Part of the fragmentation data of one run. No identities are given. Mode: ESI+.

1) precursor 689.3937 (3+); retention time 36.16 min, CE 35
LARGE (25-100%): 514.4265,782.1519,912.2519. SMALL (0-25%): 244.1589,504.2698,520.3997,612.4526,732.6608,784.6404,843.4964,933.7586,1027.5787,1039.6608,1957.0560,1986.9744,1987.9073,1991.9393,1999.8260.

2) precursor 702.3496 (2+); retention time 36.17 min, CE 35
LARGE (25-100%): 459.4211,559.3032,619.8826,628.8339,684.5201,693.1182,844.5933,845.5233,887.7984,945.4788,1256.6588. SMALL (0-25%): 541.3026,560.4185,627.8959,817.7097,883.5462,1118.5997,1143.5612.

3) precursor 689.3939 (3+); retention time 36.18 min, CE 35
LARGE (25-100%): 514.5324,782.0407,912.3331. SMALL (0-25%): 244.1458,504.2750,520.3981,612.3940,782.6972,784.4373,843.4818,1027.5726,1028.5369,1039.5935,1040.7125,1940.5663,1948.0953,1986.0995,1994.7885.

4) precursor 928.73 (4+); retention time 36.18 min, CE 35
LARGE (25-100%): 860.4896,891.7513,1132.5708,1155.6331,1188.6719. SMALL (0-25%): 745.6636,769.2372,798.1208,798.7492,817.4557,862.4360,867.0737,887.1205,955.5179,985.5099,989.1736,1131.8999,1986.2784.

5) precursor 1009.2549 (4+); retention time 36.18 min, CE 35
LARGE (25-100%): 947.8997,968.4332,1263.5239,1296.6403,1992.6130. SMALL (0-25%): 853.6255,896.4137,900.4678,906.5027,938.8632,943.5159,955.5676,962.5078,972.7610,1132.5139,1257.6260,1895.9534,1962.3118.

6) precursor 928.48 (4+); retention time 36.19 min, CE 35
LARGE (25-100%): 860.2545,1155.4983,1188.4907. SMALL (0-25%): 745.5427,769.2165,798.2758,817.2764,862.3250,866.8550,887.2795,891.6254,955.3315,985.5576,989.1016,1131.9507,1132.5861,1149.4479,1289.9856.

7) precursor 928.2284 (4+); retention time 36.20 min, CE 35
LARGE (25-100%): 860.4232,891.8303,1155.6599,1188.7606. SMALL (0-25%): 745.9553,769.4571,798.2970,854.4050,866.9164,887.2353,983.1556,985.5925,989.0739,1132.5160,1133.5471,1290.0026,1978.5350,1981.7433.

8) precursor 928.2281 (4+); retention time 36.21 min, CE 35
LARGE (25-100%): 860.3111,1132.5485,1155.4366,1188.5618. SMALL (0-25%): 745.5251,769.2849,798.1935,817.3044,866.8825,887.1137,891.6212,983.0505,985.3404,988.8426,1131.8358,1289.9320,1964.7572,1986.3856.

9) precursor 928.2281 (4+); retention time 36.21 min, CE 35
LARGE (25-100%): 860.4818,891.8468,1155.7286,1188.8495. SMALL (0-25%): 745.6945,769.3063,798.5815,862.6095,867.0093,887.1608,955.5270,985.3936,989.2656,1132.4866,1133.4818,1188.1599,1989.7640,1999.4095.

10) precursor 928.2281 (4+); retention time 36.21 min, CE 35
LARGE (25-100%): 860.1511,1155.3606,1188.3385. SMALL (0-25%): 745.5008,769.1332,798.2703,817.2262,866.7313,887.0084,891.4405,955.2353,985.4816,988.9374,1131.6794,1132.5562,1289.8212,1986.3160,1989.9344.

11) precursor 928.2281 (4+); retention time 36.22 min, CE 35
LARGE (25-100%): 860.3362,860.9667,867.1288,891.8677,1132.5740,1155.9429,1188.9784. SMALL (0-25%): 745.7256,769.2968,798.7795,862.7917,887.1703,989.6862,1131.8701,1133.5459,1155.2910,1984.8986,1994.3724.

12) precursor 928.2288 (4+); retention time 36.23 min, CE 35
LARGE (25-100%): 860.4352,891.6702,1155.6926,1188.6503. SMALL (0-25%): 745.8376,769.3377,798.4737,817.4299,862.4861,866.9883,882.7507,887.1985,989.2507,1132.1375,1132.7427,1970.8722,1993.4303,1999.4480.

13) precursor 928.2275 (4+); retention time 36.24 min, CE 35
LARGE (25-100%): 860.2980,1155.4799,1188.5096. SMALL (0-25%): 745.5470,769.3328,798.2363,817.1910,862.3434,866.8873,887.0901,891.6313,955.5256,985.5188,989.1926,1131.8585,1132.5112,1289.8834,1974.4679.

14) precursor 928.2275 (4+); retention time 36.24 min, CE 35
LARGE (25-100%): 860.5411,891.8067,1155.7397,1188.7944. SMALL (0-25%): 745.6992,769.4188,798.3781,817.4669,862.4661,867.0665,887.4222,989.3243,1132.5154,1133.6078,1971.4916,1991.4435,1992.7625,1997.6737.

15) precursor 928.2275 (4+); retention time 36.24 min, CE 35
LARGE (25-100%): 860.1620,891.5860,1155.3528,1986.4919. SMALL (0-25%): 745.5478,768.9956,798.2061,854.1865,866.7232,886.9764,982.9726,988.8586,1131.6746,1132.5459,1188.4926,1966.9031,1977.2255,1994.4779.

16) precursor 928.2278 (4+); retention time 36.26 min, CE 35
LARGE (25-100%): 860.5449,891.8467,1155.7100,1188.8176. SMALL (0-25%): 745.8616,769.7152,798.5950,817.4013,862.6161,867.0721,887.4352,985.4861,989.1570,1131.8685,1132.5532,1133.5474,1987.6766,1989.5099.

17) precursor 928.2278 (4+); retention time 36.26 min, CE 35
LARGE (25-100%): 860.1351,891.4280,1132.5823,1155.3027,1188.3624. SMALL (0-25%): 745.3939,769.1324,798.1534,862.3210,866.7562,887.1533,988.9277,1131.6079,1289.7955,1905.7181,1928.4645,1948.9250,1967.0656.

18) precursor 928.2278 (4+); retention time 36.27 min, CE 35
LARGE (25-100%): 860.6442,891.8480,1155.7235,1188.7288. SMALL (0-25%): 745.7544,769.4694,798.3941,817.5671,859.9385,862.7173,867.3231,887.3109,989.3232,1131.8397,1132.5852,1133.6438,1156.4659,1189.4219.

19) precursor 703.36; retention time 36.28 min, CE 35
LARGE (25-100%): 459.3250,559.3034,560.4175,620.1321,628.8591,684.6497. SMALL (0-25%): 357.3717,460.2512,492.8500,493.4599,520.7681,541.2400,554.3271,611.0775,623.0623,629.5171,656.3848,693.4267.

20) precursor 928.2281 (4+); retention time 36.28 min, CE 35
LARGE (25-100%): 860.5842,891.8899,1155.8035,1188.8680. SMALL (0-25%): 745.6996,746.4116,769.3194,798.1552,798.7813,862.5062,867.1644,887.4382,985.5078,989.2785,1132.0095,1132.6295,1133.5244,1977.7561.

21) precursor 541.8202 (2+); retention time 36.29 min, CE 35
LARGE (25-100%): 468.9393,823.5296,936.6362,937.6461. SMALL (0-25%): 260.2615,327.3007,412.3150,419.2513,454.9409,459.8131,501.4038,533.0108,582.4849,669.4772,710.4874,711.5760,756.4932,824.6027.

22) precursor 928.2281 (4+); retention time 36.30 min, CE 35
LARGE (25-100%): 860.8178,867.2756,891.9175,1132.7021,1156.0820,1188.7820,1189.3981. SMALL (0-25%): 745.6414,746.3136,769.4653,798.3378,799.0385,860.1962,862.7516,887.6630,989.5317,1133.5809,1965.6710.

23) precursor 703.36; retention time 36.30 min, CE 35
LARGE (25-100%): 459.3049,493.0811,520.5632,559.2990,560.4048,619.8282,620.4579,629.0875,684.6653. SMALL (0-25%): 357.2491,460.3018,541.3783,561.4673,647.4006,666.3510,683.8418,685.4669,693.5414.

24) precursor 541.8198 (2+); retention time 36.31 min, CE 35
LARGE (25-100%): 468.9023,823.5622,936.6513,937.6407. SMALL (0-25%): 260.1485,327.3776,373.3001,412.3193,454.8164,459.7737,460.4292,524.2184,533.0464,582.4283,710.5336,711.4998,756.4282,824.6480.

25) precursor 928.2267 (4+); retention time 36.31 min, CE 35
LARGE (25-100%): 860.5654,892.0312,1132.6445,1155.8551,1189.1071. SMALL (0-25%): 745.7964,746.4783,769.6902,798.5770,861.3680,862.8112,867.3051,887.6334,989.7194,1133.6161,1156.5614,1970.3684,1992.7454.

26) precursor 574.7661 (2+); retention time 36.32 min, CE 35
LARGE (25-100%): 474.8712,525.9662,835.3743,850.4810,948.4002. SMALL (0-25%): 173.1222,200.9246,411.3528,425.7875,517.2403,540.3613,565.8212,668.4041,737.4254,741.3921,836.5056,904.4922,949.4708.

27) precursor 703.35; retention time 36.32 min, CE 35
LARGE (25-100%): 459.2787,492.9702,559.2717,560.3926,619.8146,620.4421,628.7476,629.3534,684.6849. SMALL (0-25%): 357.3508,460.3486,520.4053,541.2730,554.1198,561.3019,647.3636,655.6041,693.6815.

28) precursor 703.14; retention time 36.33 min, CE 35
LARGE (25-100%): 459.2697,541.3027,559.2623,560.3403,620.0206,628.9854,684.5771. SMALL (0-25%): 357.3151,460.4071,493.0340,520.3512,542.3519,611.3278,623.1533,647.3927,655.6566,683.4958,693.6227.

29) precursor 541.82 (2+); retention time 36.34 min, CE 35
LARGE (25-100%): 468.9412,823.5674,936.6810,937.6553. SMALL (0-25%): 260.1583,327.2944,412.2779,412.9418,419.3557,455.1497,460.1235,501.4422,533.0231,582.4958,710.4698,711.4969,756.3871,824.6106.

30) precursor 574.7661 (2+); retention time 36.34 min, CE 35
LARGE (25-100%): 474.8666,525.9605,835.3459,948.3958. SMALL (0-25%): 173.0587,201.0009,411.3680,425.8937,517.2260,540.3683,565.8436,640.4679,668.4449,738.4304,741.4612,836.3679,850.4739,949.4426.

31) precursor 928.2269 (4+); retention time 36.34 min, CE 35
LARGE (25-100%): 860.7981,892.2513,1132.5278,1156.3175,1189.0806. SMALL (0-25%): 745.9244,746.6612,769.5235,798.5145,817.6827,860.1558,867.2595,887.6606,989.3130,1133.5706,1155.5491,1965.2753,1991.7692.

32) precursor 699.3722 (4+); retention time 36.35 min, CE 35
LARGE (25-100%): 860.3696. SMALL (0-25%): 543.3584,636.3045,686.2693,739.8002,745.7026,763.4892,769.3038,798.3815,854.4320,861.1472,1132.4039,1828.8529,1950.8577,1981.5167.

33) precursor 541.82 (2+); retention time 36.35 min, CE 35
LARGE (25-100%): 412.4117,468.9720,823.5831,824.6730,936.6328,937.6643. SMALL (0-25%): 260.2224,373.3429,414.4148,419.3720,454.9680,460.1013,533.0189,669.4147,710.5129,711.5437,756.4013,938.8432.

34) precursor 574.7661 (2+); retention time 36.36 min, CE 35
LARGE (25-100%): 474.9241,526.0115,835.3948,948.3848. SMALL (0-25%): 173.0894,411.3084,425.8792,517.2470,540.4296,565.9897,640.4536,737.3704,738.4874,741.4941,836.4661,850.5093,904.5410,949.4587.

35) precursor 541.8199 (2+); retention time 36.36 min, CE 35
LARGE (25-100%): 412.4305,468.9968,823.5412,936.6151,937.6563. SMALL (0-25%): 260.2117,327.1880,373.1948,414.3845,419.5446,455.0913,460.2119,533.0151,710.4849,711.4858,756.4343,824.5364,938.7554.

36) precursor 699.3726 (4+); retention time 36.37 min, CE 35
LARGE (25-100%): 860.3757. SMALL (0-25%): 636.3585,686.2746,690.7135,739.6770,745.6758,769.3566,798.3933,854.4849,1952.1277,1954.8513,1989.3055,1996.8083.

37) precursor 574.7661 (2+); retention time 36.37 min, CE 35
LARGE (25-100%): 425.9816,474.9506,525.8594,526.4921,565.9883,835.3934,850.4292,948.3613,949.4152. SMALL (0-25%): 200.9881,411.3459,517.5422,737.3661,738.3934,741.4902,836.4260,851.5793,904.5903.

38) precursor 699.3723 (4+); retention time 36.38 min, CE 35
LARGE (25-100%): 860.4890. SMALL (0-25%): 543.3123,636.3746,669.9206,686.2141,690.5788,739.7950,745.7495,769.5435,798.4846,854.5754,861.5349,1927.4891,1973.1700,1998.1737.

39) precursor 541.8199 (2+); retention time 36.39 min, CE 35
LARGE (25-100%): 469.0154,823.5505,936.6448,937.6279. SMALL (0-25%): 260.0923,327.2157,373.1750,412.4534,414.4680,454.8616,460.0566,532.8491,533.5422,669.2864,710.5732,756.4724,824.5611,938.6592.

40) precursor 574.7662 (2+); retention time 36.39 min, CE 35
LARGE (25-100%): 474.9232,525.8754,526.5033,566.0003,835.3906,948.4065,949.4149. SMALL (0-25%): 201.1325,411.2983,425.7875,426.4553,517.4097,540.4163,737.3980,741.4337,836.4456,850.4839,851.4562.

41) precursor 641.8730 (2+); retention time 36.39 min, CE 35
LARGE (25-100%): 843.5465,1039.6030. SMALL (0-25%): 244.1571,440.2172,541.8901,553.3769,568.9122,730.5126,736.4169,839.4883,844.6213,867.5698,1021.6890,1040.7582.

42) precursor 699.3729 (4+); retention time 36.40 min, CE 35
LARGE (25-100%): 860.3615. SMALL (0-25%): 543.2996,636.3099,686.2416,690.6802,739.6058,745.6885,769.2984,798.3623,854.1865,854.8354,1132.5037,1965.1327,1975.3378,1978.5507,1997.9684.

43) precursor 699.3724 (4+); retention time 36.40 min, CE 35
LARGE (25-100%): 860.4438. SMALL (0-25%): 636.2200,686.3729,690.7433,739.7068,745.8052,769.4882,798.5251,854.4885,1132.4316,1965.0530,1969.5040,1979.1310.

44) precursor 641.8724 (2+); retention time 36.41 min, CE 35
LARGE (25-100%): 843.5114,1039.6318. SMALL (0-25%): 244.1943,440.2631,541.8251,553.3471,568.9709,632.8600,730.4400,736.2529,844.5395,867.6039,1021.6680,1040.6796.

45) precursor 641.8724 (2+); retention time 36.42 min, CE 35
LARGE (25-100%): 244.1425,440.3080,843.4954,844.5266,1039.6606,1040.6160. SMALL (0-25%): 441.3386,542.0916,553.3797,569.0170,631.5038,632.9517,730.5103,736.2553,780.4825,839.6530,1021.5526.

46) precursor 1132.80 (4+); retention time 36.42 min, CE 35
LARGE (25-100%): 1059.7008,1193.8633,1261.5750,1315.5958,1412.6703. SMALL (0-25%): 986.9625,1144.9631,1212.6257,1247.9478,1254.6100,1266.4696,1351.3002,1358.7013,1862.7570,1901.2537,1929.7191,1964.9132,1967.6786.

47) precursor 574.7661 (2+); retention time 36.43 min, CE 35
LARGE (25-100%): 474.9180,526.0217,835.3821,948.4144. SMALL (0-25%): 172.9153,200.9935,411.4482,426.0056,517.1472,540.3980,566.0742,737.4259,738.4177,836.4400,850.4529,851.4736,904.5145,949.4216.

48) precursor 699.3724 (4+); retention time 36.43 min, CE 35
LARGE (25-100%): 860.5024. SMALL (0-25%): 636.1996,686.4481,690.6956,739.8091,745.7939,769.4146,798.3743,854.5554,1993.2826,1997.7733.

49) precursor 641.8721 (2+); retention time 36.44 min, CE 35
LARGE (25-100%): 843.4968,1039.6658. SMALL (0-25%): 244.2059,440.2419,541.8858,553.3781,568.8806,631.3763,730.6357,839.5706,844.4952,1021.6279,1040.6558.

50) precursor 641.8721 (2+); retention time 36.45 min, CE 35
LARGE (25-100%): 244.1245,440.2397,843.5192,1039.6255,1040.6628. SMALL (0-25%): 245.1339,441.2715,541.9830,553.3845,569.1161,631.3583,632.7848,730.5015,731.5787,839.5552,844.5834,867.6214,1021.6026.

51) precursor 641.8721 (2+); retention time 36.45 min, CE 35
LARGE (25-100%): 244.1240,440.2567,843.5166,844.5688,1039.6364,1040.6969. SMALL (0-25%): 245.0840,441.3633,541.8126,542.4185,553.3818,554.5032,569.1043,631.4182,632.7358,730.4938,845.5667,1041.6428.

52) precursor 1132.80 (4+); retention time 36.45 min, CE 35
LARGE (25-100%): 1059.6650,1193.8137,1261.4965,1315.5613,1412.5455,1997.5101. SMALL (0-25%): 946.2733,987.0779,1019.0249,1060.5713,1212.5208,1233.6832,1266.8040,1330.3021,1358.2042,1358.8174,1363.6068,1938.1273.

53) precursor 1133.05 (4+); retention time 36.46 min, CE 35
LARGE (25-100%): 1059.7834,1193.9656,1261.7139,1315.7079,1412.6426. SMALL (0-25%): 816.7856,941.0762,987.0312,1013.7476,1019.2493,1212.4141,1233.6283,1266.5125,1358.5319,1363.5259,1948.2667,1959.8353,1993.2030.

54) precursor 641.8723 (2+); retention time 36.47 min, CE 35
LARGE (25-100%): 244.1232,440.2915,843.5042,1039.6758,1040.6188. SMALL (0-25%): 441.2606,542.0556,553.3618,569.1042,631.3817,730.4824,839.6229,844.5421,867.5988,1021.5903,1022.6525.

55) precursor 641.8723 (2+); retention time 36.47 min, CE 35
LARGE (25-100%): 244.1284,440.2683,843.5502,844.5333,1039.6575,1040.6526. SMALL (0-25%): 245.2048,441.3687,542.1174,553.3622,569.1877,631.4453,633.1603,730.5160,731.4744,845.5729,1021.6022,1041.6898.

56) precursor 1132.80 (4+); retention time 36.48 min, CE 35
LARGE (25-100%): 1059.6304,1193.8203,1261.5015,1315.5886,1412.5819. SMALL (0-25%): 986.9972,1019.3690,1060.4348,1179.6279,1212.7277,1266.5424,1358.5216,1363.6948,1939.8304,1985.7635,1992.7601,1993.6951,1996.3578.

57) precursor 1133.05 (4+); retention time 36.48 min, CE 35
LARGE (25-100%): 1059.8073,1193.9387,1261.6790,1315.7620,1412.5706. SMALL (0-25%): 940.8749,946.5698,987.0078,1145.0667,1212.7003,1266.5995,1351.3884,1358.7372,1363.6530,1413.2063,1899.6906,1971.6492,1973.1610.

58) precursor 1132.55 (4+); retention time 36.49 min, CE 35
LARGE (25-100%): 1059.5249,1193.8330,1261.4736,1315.3735,1412.2493,1979.9874,1981.5502,1993.1693. SMALL (0-25%): 1013.5112,1358.2596,1907.3888,1948.7269,1962.9509,1963.7618,1971.4877,1973.2429,1976.2565,1991.5966.

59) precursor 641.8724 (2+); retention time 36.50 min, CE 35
LARGE (25-100%): 244.1301,440.2678,843.5014,844.5353,1039.6058,1040.6659. SMALL (0-25%): 245.2065,441.2977,542.1420,553.3544,569.1093,631.3660,632.8411,633.5969,730.4470,731.5131,845.5632,1041.7291.

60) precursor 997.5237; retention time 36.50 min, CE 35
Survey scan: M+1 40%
LARGE (25-100%): 569.3865,656.3955,865.4624. SMALL (0-25%): 437.3212,472.3687,524.3738,552.3594,635.1838,732.3860,734.5074,752.5135,760.4833,785.3334,837.3964,847.5166,979.4375,980.5651.

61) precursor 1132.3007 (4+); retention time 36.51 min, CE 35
LARGE (25-100%): 1059.8136,1194.0127,1261.7255,1315.6978,1358.7531,1412.7500. SMALL (0-25%): 946.4476,986.9929,1013.8589,1060.7736,1145.1533,1212.7040,1233.3765,1266.6409,1351.2892,1363.5601,1991.1044,1996.0541.

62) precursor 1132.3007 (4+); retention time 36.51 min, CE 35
LARGE (25-100%): 1059.4287,1193.7592,1261.4418,1315.3458,1358.4021,1412.4448,1921.3060,1954.6497,1969.5870,1983.6462. SMALL (0-25%): 986.8986,1144.6439,1266.4224,1953.6102,1966.1610,1979.6849,1992.5829,1998.7091.

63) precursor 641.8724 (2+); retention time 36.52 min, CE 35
LARGE (25-100%): 844.5661,845.5236,1040.6625,1041.6760. SMALL (0-25%): 244.1118,245.1823,440.3529,441.2862,442.3424,542.7954,569.8265,633.7947,730.5798,731.6251,843.5283,846.6039,1039.7079,1042.7932.

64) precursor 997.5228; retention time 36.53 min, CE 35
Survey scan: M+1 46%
LARGE (25-100%): 569.3651,656.3604,865.4747. SMALL (0-25%): 437.3399,524.4037,551.8837,552.5183,635.1597,649.4655,653.4094,734.4841,752.4542,760.4044,785.5289,837.5093,847.4507,979.5054,980.5461.

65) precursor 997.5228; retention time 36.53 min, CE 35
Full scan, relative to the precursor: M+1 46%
LARGE (25-100%): 569.3644,656.4008,865.4915,866.5187. SMALL (0-25%): 524.4258,552.3718,570.4918,657.4875,734.4501,752.4536,753.4105,760.3973,785.3536,847.4890,848.5416,979.4895,980.5146,981.5162.

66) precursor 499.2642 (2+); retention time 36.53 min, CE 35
LARGE (25-100%): 429.1840,569.4719,752.3734,865.4872. SMALL (0-25%): 213.0339,246.1943,342.2045,411.1783,433.1984,472.3194,490.3414,526.3751,656.3987,785.3287,847.5638.

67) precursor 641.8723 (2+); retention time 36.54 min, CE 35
LARGE (25-100%): 244.1061,440.3086,843.5366,844.5471,845.5544,1039.8276,1040.7532,1041.6453. SMALL (0-25%): 245.1641,441.2630,542.4594,553.3724,554.3828,569.6024,633.6972,730.4751,731.4954,1042.7031.

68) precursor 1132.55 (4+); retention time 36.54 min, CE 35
LARGE (25-100%): 1193.7385,1261.4038,1315.3787,1412.3467,1931.1765,1953.3690,1975.3920,1976.1780,1981.8494,1992.4899,1994.5895,1996.5250. SMALL (0-25%): 1059.5679,1912.1383,1978.3348,1984.7719,1993.3995,1995.7986.

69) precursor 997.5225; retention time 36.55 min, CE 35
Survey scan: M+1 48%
LARGE (25-100%): 569.3719,656.4396,865.4819. SMALL (0-25%): 411.4489,506.4437,524.4667,552.3854,635.4005,734.4863,752.5487,760.3145,785.3336,847.4825,979.6238,980.4932.

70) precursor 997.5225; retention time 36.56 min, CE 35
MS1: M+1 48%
LARGE (25-100%): 569.3770,656.3716,865.5022,866.5770. SMALL (0-25%): 524.4105,552.4113,570.3994,657.4445,734.2880,752.4185,760.3734,785.3612,786.3511,847.4890,848.5308,979.5161,980.4420,981.5298.

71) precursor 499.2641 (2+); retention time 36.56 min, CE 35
LARGE (25-100%): 429.2686,569.3984,752.4987,865.4893. SMALL (0-25%): 213.0038,246.2005,342.2529,411.2940,433.2738,472.3477,490.2869,526.4327,552.3780,656.3893,785.4932,847.5831,866.4053.

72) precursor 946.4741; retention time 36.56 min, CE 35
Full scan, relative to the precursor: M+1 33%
LARGE (25-100%): 664.3331,682.3920,758.5065,763.4015,781.3487,799.4306. SMALL (0-25%): 482.3099,593.3907,611.3209,629.3382,665.2762,700.4159,745.3495,753.2090,764.3376,771.4238,910.3508,928.4764.

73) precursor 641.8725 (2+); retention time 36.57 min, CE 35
LARGE (25-100%): 244.1246,440.3152,843.5574,844.5447,845.5156,1039.7463,1040.6843,1041.6436. SMALL (0-25%): 245.1753,441.3184,442.3227,542.6639,554.3983,569.6296,633.6100,730.5400,731.5108,1042.7136.

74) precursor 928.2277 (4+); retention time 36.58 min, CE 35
LARGE (25-100%): 860.4212,891.7822,1132.4130,1155.6611,1188.7144. SMALL (0-25%): 745.4891,746.1219,769.3806,798.3320,817.4243,862.4346,866.9935,887.4550,989.1125,1133.6150,1958.4647,1986.7145,1992.7966.

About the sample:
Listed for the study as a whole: food metagenome, blank sample
MS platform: LTQ-FT (Thermo Fisher Scientific)
Run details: food: Yogurt; organism: food metagenome
Project: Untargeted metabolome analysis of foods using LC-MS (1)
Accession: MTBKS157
